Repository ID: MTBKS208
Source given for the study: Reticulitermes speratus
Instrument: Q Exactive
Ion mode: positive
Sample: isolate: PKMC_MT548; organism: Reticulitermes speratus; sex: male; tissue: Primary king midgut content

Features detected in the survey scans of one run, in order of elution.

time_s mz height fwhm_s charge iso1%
1000 462.300 2.4e4 7 - -
1000 794.325 2.2e4 38 - -
1000 285.154 2.2e4 107 - -
1002 380.016 4.5e4 12 - -
1002 364.986 3.7e4 29 - -
1002 378.978 3.0e4 23 - -
1002 274.274 2.9e4 10 - -
1002 335.971 2.2e4 36 - -
1002 371.316 2.2e4 20 - -
1002 447.230 2.2e4 15 - -
1003 716.552 6.7e4 10 - -
1005 468.805 2.9e4 17 - -
1005 960.597 2.7e4 13 - -
1007 437.324 2.3e4 56 - -
1007 491.293 2.2e4 8 - -
1008 323.932 3.1e4 70 - -
1010 264.961 2.2e4 122 - -
1011 452.395 3.9e4 20 - -
1011 462.343 3.6e4 12 - -
1013 672.526 5.7e4 13 1 55
1013 270.279 4.1e4 50 1 29
1013 342.300 2.4e4 13 - -
1015 227.201 2.2e4 53 - -
1017 510.319 2.6e4 8 - -
1017 833.242 2.2e4 42 - -
1017 828.516 2.1e4 13 - -
1019 338.009 2.2e4 23 - -
1020 650.440 7.1e4 25 1 45
1020 496.421 5.5e4 17 - -
1022 352.321 6.6e4 10 - -
1022 533.843 4.2e4 30 - -
1023 423.431 4.4e4 11 - -
1023 377.019 3.7e4 53 - -
1023 346.975 2.4e4 70 - -
1025 269.063 4.7e4 382 - -
1025 397.331 2.4e4 24 - -
1025 415.043 2.2e4 6 - -
1026 658.510 2.8e4 129 - -
1026 408.368 2.8e4 33 - -
1030 687.201 2.2e4 26 - -
